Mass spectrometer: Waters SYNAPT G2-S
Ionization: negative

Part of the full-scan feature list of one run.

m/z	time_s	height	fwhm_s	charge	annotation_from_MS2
701.1892	49	7.1e3	12	-
587.1816	49	1.5e3	12	-
167.0211	51	2.5e4	12	-
347.0392	51	7.1e3	11	-
827.2629	51	1.3e3	9	-
187.1083	51	1.3e3	12	-
346.0550	53	2.1e5	9	-	C10H13N5O7P-
135.0314	53	5.7e4	9	-
272.0887	53	6.6e3	9	-
540.0519	53	5.3e3	7	-
134.0472	53	4.7e3	13	-
348.0598	53	3.5e3	11	-
211.0012	53	3.3e3	19	-
78.9591	53	2.7e3	30	-
181.0709	53	2.0e3	9	-
88.0402	53	1.7e3	9	-
414.0421	53	9.2e2	9	-
113.0247	53	8.6e2	16	-
989.3153	53	7.7e2	11	-
254.9256	57	1.3e3	22	-
186.9387	57	8.8e2	22	-
539.1366	61	5.0e3	8	-
134.8655	61	4.6e3	9	-
132.8680	61	4.2e3	6	-
322.0436	61	2.6e3	11	-
541.1354	61	2.4e3	8	-
439.0847	61	1.8e3	11	-
136.8628	61	1.8e3	6	-
425.0787	61	1.6e3	11	-
324.0919	61	9.9e2	9	-
386.0320	63	5.8e3	15	1
133.0143	63	5.7e3	11	-
338.0656	63	4.3e3	9	-
629.1331	63	2.5e3	9	-
231.0301	63	2.4e3	11	-
115.0038	63	2.4e3	11	-
96.9697	63	2.1e3	37	-
466.0122	63	1.7e3	19	-
404.0127	63	1.5e3	17	-
275.0876	63	1.2e3	15	-
337.0761	63	1.1e3	11	-
300.0466	63	1.1e3	13	-
323.0276	65	1.1e4	13	1
155.8741	65	2.8e3	17	-
275.0165	65	1.2e3	22	-
533.1471	65	1.2e3	15	-
474.0740	65	1.2e3	20	1
693.1158	65	9.6e2	22	-
351.0563	65	9.4e2	28	-
662.1537	65	9.0e2	17	-
178.8803	65	7.7e2	13	-
346.0548	68	5.9e4	17	1	C10H13N5O7P-
157.8717	68	2.1e3	17	-
208.9832	68	1.1e3	15	-
408.0128	68	9.0e2	15	-
362.0497	70	1.2e4	20	1
369.0976	70	9.2e3	9	-
201.0379	70	6.5e3	15	1
89.0245	70	3.6e3	15	-
540.0514	70	3.1e3	30	-
458.0673	70	2.8e3	13	1
199.0374	70	1.7e3	19	-
232.9751	70	1.1e3	15	-
187.0722	70	7.9e2	17	-
307.0344	70	7.7e2	13	-
135.0313	72	1.3e4	20	1
187.0418	72	5.9e3	15	1
92.0255	72	2.2e3	17	-
186.0456	72	1.8e3	13	-
191.0193	72	1.5e3	26	-
247.0444	72	1.4e3	13	-
497.0792	72	1.0e3	10	-
474.0406	72	8.9e2	15	-
203.0136	72	7.8e2	13	-
232.9293	74	4.5e3	8	-
234.9268	74	3.3e3	11	-
240.0483	74	2.7e3	13	-
384.0315	74	1.8e3	18	-
332.9901	74	1.0e3	8	-
257.0428	74	7.7e2	22	-
236.9244	74	7.7e2	6	-
560.0774	76	2.5e3	24	1
277.0731	76	2.4e3	18	-
292.0793	76	1.3e3	15	-
555.1255	76	9.2e2	35	-
640.0656	76	9.2e2	17	-
294.9826	76	8.2e2	26	-
400.0050	76	7.8e2	13	-
558.0622	78	4.3e3	28	-	C15H22N5O14P2-
618.0825	78	3.3e3	24	1
582.0576	78	7.9e2	13	-
468.0306	78	7.7e2	26	-
248.9243	81	1.2e4	11	-
250.9220	81	7.9e3	13	-
180.0666	81	5.2e3	22	1
108.0204	81	4.7e3	15	-
364.9803	81	4.0e3	13	-
252.9194	81	1.7e3	11	-
366.9783	81	1.6e3	15	-
348.9849	81	1.3e3	9	-
263.0386	81	8.7e2	15	-
151.0263	83	8.7e4	15	1
310.1014	83	7.6e3	18	1
448.0025	83	1.9e3	26	1
237.0909	83	1.6e3	26	-
620.0177	83	1.6e3	28	1
326.0759	83	1.6e3	17	-
325.0410	83	1.5e3	11	-
404.1295	83	1.2e3	21	1
279.0590	83	1.2e3	17	-
338.0859	83	8.2e2	13	-
128.0354	85	9.9e3	19	1
302.0495	85	2.3e3	15	-
444.0681	85	2.1e3	20	-
431.1097	85	1.1e3	13	-
315.0950	85	9.3e2	13	-
367.1273	85	8.6e2	10	-
372.1036	87	3.6e3	10	1
333.0933	87	9.6e2	13	-
232.0582	87	9.1e2	21	-
243.0621	89	5.5e4	11	1
288.1195	89	3.4e4	18	1
279.0383	89	9.8e3	13	1
200.0561	89	8.2e3	19	1
426.0206	89	6.2e3	43	1
188.0563	89	4.6e3	20	1
221.0663	89	3.5e3	21	1
554.1211	89	3.2e3	16	-
110.0249	89	2.9e3	13	-
270.1091	89	2.9e3	18	-
408.1403	89	2.7e3	11	-
153.0302	89	1.7e3	13	-
341.0385	89	1.4e3	15	1
111.0200	89	1.2e3	19	-
170.0458	89	9.8e2	15	-
424.1334	89	7.9e2	11	-
164.0717	91	1.2e4	21	1	C9H10NO2-
422.0861	91	1.2e4	21	1
130.0876	91	7.6e3	15	-
272.0880	91	3.6e3	24	-
317.1478	91	2.9e3	11	1
495.1159	91	2.4e3	20	-
304.0601	91	1.7e3	26	-
283.1634	91	1.7e3	11	-
652.0961	91	1.1e3	24	-
673.0808	91	1.1e3	9	-
195.0775	91	9.4e2	18	-
147.0451	94	2.6e3	21	-
338.0475	94	1.2e3	20	-
302.0457	94	9.4e2	9	-
117.0194	96	2.9e3	20	-
649.0960	98	1.1e4	26	1
671.0779	98	7.3e3	26	1
664.0543	98	9.5e2	24	-
257.0275	98	8.6e2	13	-
791.0298	98	8.6e2	28	-
346.1236	100	9.3e2	15	-
769.0496	100	7.9e2	24	-
709.1090	102	2.2e3	17	1
593.1315	102	8.3e2	22	-
674.0772	102	7.9e2	20	-
611.1423	104	4.9e5	22	1
687.0449	104	2.4e3	26	1
651.0951	104	2.2e3	24	1
482.1003	104	1.3e3	22	-
775.0599	104	1.3e3	22	1
633.1236	107	7.7e4	22	1
606.0717	107	3.5e4	39	1
655.1053	107	2.3e4	24	1
305.0675	107	6.9e3	22	2
677.0871	107	6.8e3	28	1
306.0753	107	4.7e3	24	1
665.0604	107	3.3e3	26	1
673.0746	107	1.7e3	28	1
320.0917	107	1.4e3	13	1
753.0756	107	1.4e3	26	1
611.1802	107	1.3e3	22	-
731.0905	107	1.2e3	24	1
535.0349	107	8.9e2	38	-
565.0453	109	1.7e4	39	1	C15H23N2O17P2-
693.0609	109	3.4e3	28	1
773.1929	113	2.9e3	25	1
696.0395	113	1.1e3	27	-
644.0257	113	9.2e2	22	-
161.0455	113	8.9e2	16	-
628.0533	115	5.1e3	42	-
587.0268	115	3.0e3	37	1
650.0343	117	8.3e2	18	-
503.0651	122	1.5e3	13	-
629.0560	122	1.0e3	49	1
604.0664	122	9.9e2	23	-
383.1128	124	8.5e4	7	1
405.0944	124	1.0e4	9	1
451.0992	124	3.3e3	12	1	C15H20N6NaO7S-
441.0708	124	3.2e3	7	1
509.1409	124	2.6e3	7	1
495.1253	124	2.2e3	7	1
473.0816	124	2.0e3	9	-
134.0470	124	1.5e3	11	-
530.1083	124	1.1e3	9	-
453.0733	124	1.0e3	9	-
481.0893	124	9.1e2	9	-
795.1746	126	1.3e3	24	-
103.0399	126	9.7e2	29	-
229.0689	126	8.8e2	27	-
215.0533	127	9.9e2	21	-
337.0430	131	1.1e3	34	-
393.1010	133	1.0e3	15	-
674.1497	135	8.9e2	21	-
471.0336	137	1.0e3	18	-
539.0220	137	8.8e2	10	-
379.0857	138	3.5e3	29	1
652.1685	138	1.6e3	19	-
327.0282	140	2.0e3	27	-
182.0462	140	1.1e3	8	-
298.0690	142	8.0e3	22	1
677.0885	142	3.6e3	20	1
641.0935	142	1.0e3	22	1
326.0343	142	1.0e3	26	-
366.9969	142	9.9e2	26	-
916.1830	142	8.2e2	20	-
267.0733	145	6.0e5	20	1
557.1338	145	9.8e4	16	1
847.1942	145	2.1e4	16	1
387.0278	145	5.9e3	24	1
573.1080	145	5.9e3	16	1
535.1518	145	4.7e3	18	1
863.1676	145	3.1e3	13	1
589.0706	145	3.1e3	16	1
1137.2547	145	2.5e3	11	1
615.0918	145	2.1e3	24	1
588.0679	145	1.7e3	24	-
414.0681	145	1.6e3	25	-
619.1035	145	1.5e3	25	1
574.1091	145	1.3e3	20	1
611.0527	145	1.2e3	20	1
365.0490	145	1.1e3	20	-
673.1929	145	9.6e2	14	-
918.1135	145	9.4e2	27	1
610.1119	145	9.3e2	24	1
135.0313	147	2.0e4	20	1
841.1778	147	1.0e3	9	-
182.0277	147	9.8e2	14	-
1153.2283	147	9.0e2	11	1
195.0501	147	9.0e2	16	-
92.0258	147	7.7e2	18	-
282.0837	149	1.3e4	18	1	C10H12N5O5-
572.1444	149	5.6e3	14	1
237.0910	149	3.1e3	11	-
862.2049	149	1.8e3	16	1
915.1808	149	1.7e3	18	-
150.0420	149	1.4e3	18	-
550.1633	149	1.3e3	16	1
967.1511	149	8.2e2	25	-
586.0931	151	1.2e4	11	1
608.0748	151	3.0e3	11	1
898.1332	151	1.2e3	11	-
625.1202	153	8.3e3	22	1
320.0508	153	2.1e3	25	-
335.0600	156	1.6e4	29	1
325.0311	156	5.1e3	27	-
693.1077	156	2.1e3	24	1
403.0463	156	1.8e3	12	-
397.0294	156	1.5e3	14	-
471.0332	158	1.4e3	9	-
454.1319	158	1.2e3	11	1
360.0700	160	6.1e3	13	1
350.0706	160	1.4e3	10	-
174.9558	162	1.3e3	20	-
290.1863	164	1.9e3	4	-
153.0169	165	1.2e3	8	-
612.1436	165	9.6e2	26	-
112.9855	165	8.7e2	20	-
326.0873	165	3.6e3	13	1
348.0688	165	3.3e3	13	-
89.0244	165	8.6e2	18	-
346.0546	165	6.7e3	8	1	C10H13N5O7P-
211.0012	165	2.1e3	9	1
202.0716	165	8.3e2	3	-
414.0413	165	8.2e2	8	-
497.1037	167	2.3e3	4	-
359.1083	167	1.6e3	7	1
436.0225	167	8.9e2	10	-
137.0356	169	2.9e3	8	-
565.0981	171	1.7e3	12	1
134.0473	172	2.7e3	7	-
365.1340	172	2.3e3	12	1
266.0884	172	1.2e3	5	-
519.0850	172	1.1e3	12	1
312.0940	172	1.1e3	5	-
587.0788	172	7.7e2	11	-
451.1071	174	1.4e3	9	-
527.0989	174	1.3e3	14	-
489.0771	175	7.9e2	11	1
429.1246	176	5.2e4	14	1	C16H21N4O10-
497.1103	176	1.1e4	11	1	C17H22N4NaO12-
465.1017	176	1.8e3	12	-
487.0831	176	1.7e3	11	-
434.1558	176	1.6e3	6	1
684.1699	176	1.3e3	12	1
549.0789	176	1.3e3	14	-
881.2356	176	1.2e3	9	-
467.0911	176	1.1e3	18	1
859.2540	176	1.1e3	9	1
541.1371	176	1.0e3	16	-
310.0005	176	9.4e2	18	-
752.1566	176	7.9e2	6	-
616.1842	178	6.1e3	9	1
135.0312	178	3.5e3	11	-
164.0716	180	6.4e4	12	1	C9H10NO2-
351.1312	180	6.1e4	10	1
147.0449	180	1.1e4	12	1
538.1917	180	5.4e3	8	1
276.0846	180	4.7e3	18	1
331.1263	180	3.3e3	16	-
419.1178	180	2.5e3	12	1
725.2485	180	2.5e3	8	-
548.1461	180	2.0e3	10	1
103.0553	180	1.8e3	12	-
429.0738	180	1.6e3	14	-
532.1725	180	1.4e3	10	1
444.1345	180	1.4e3	8	-
793.2363	180	1.0e3	8	-
384.0752	180	1.0e3	6	-
803.2426	180	9.7e2	8	-
372.0862	180	8.1e2	11	-
232.0586	183	1.1e4	17	1
222.0298	183	2.6e3	14	1
606.1781	183	2.4e3	10	1
294.0288	183	2.1e3	18	1
413.1013	183	1.9e3	10	1
284.0288	183	1.7e3	14	-
487.1047	183	1.6e3	12	1
454.1325	183	1.0e3	14	-
72.0091	183	9.7e2	12	-
367.1054	183	7.8e2	12	-
591.1759	185	2.6e3	18	1
368.0323	185	9.5e2	20	-
555.0915	185	8.7e2	15	-
476.0900	187	9.2e2	7	-
283.0677	189	4.9e4	7	1
151.0262	189	7.3e3	7	-
351.0545	189	4.7e3	6	1
700.1117	189	2.7e3	7	-
341.0252	189	2.0e3	6	-
128.0351	189	2.0e3	8	-
305.0494	189	1.8e3	6	-
589.1212	189	1.3e3	6	-
722.0950	189	1.3e3	7	-
450.1222	189	1.2e3	6	-
664.1138	189	9.0e2	21	-
267.0954	190	3.4e3	9	1
245.1137	190	2.9e3	8	-
325.1062	190	2.3e3	10	1
144.0666	190	1.8e3	9	-
586.0927	192	2.5e4	15	1	C17H26N5O14P2-
608.0743	192	8.3e3	13	1	C17H25N5NaO14P2-
415.2287	192	2.0e3	24	1
335.0827	192	8.6e2	9	-
246.0070	192	8.3e2	9	-
676.0610	195	2.2e3	11	1
428.1395	195	1.3e3	7	-
212.0534	195	8.3e2	9	-
248.0783	195	1.7e3	10	1
134.0471	196	5.1e3	11	-
666.1374	196	2.2e3	10	1
744.0474	196	1.2e3	7	-
688.1199	196	1.1e3	11	1
445.1193	197	8.5e2	4	1
643.1130	199	1.2e4	6	1
665.0948	199	5.4e3	5	1
687.0760	199	3.2e3	6	-
709.0575	199	2.8e3	6	1
352.1115	203	2.4e3	7	1
330.1294	204	5.3e3	7	1
653.1516	205	1.3e4	9	1
675.1333	205	5.4e3	9	1
697.1148	205	3.3e3	9	1
719.0960	205	1.9e3	10	1
326.0738	205	8.1e2	8	-
379.0045	209	1.6e3	13	1
182.0275	209	1.5e3	11	-
610.1101	209	1.4e3	24	-
343.0284	209	1.2e3	14	-
625.1411	211	1.2e4	9	1
462.0644	211	5.7e3	19	1
299.0620	211	1.3e3	4	-
251.0964	213	9.0e3	10	1
281.1068	213	5.5e3	11	1
217.1089	213	3.8e3	10	1
484.0460	213	3.2e3	17	1
586.1722	213	2.3e3	9	1
241.0826	213	2.2e3	7	1
608.1541	213	1.6e3	9	1
304.0597	213	1.1e3	10	-
326.0414	213	1.0e3	9	-
584.1592	213	9.6e2	6	-
225.0641	214	3.2e3	14	1
525.0846	214	2.5e3	4	-
471.1165	216	1.4e3	5	-
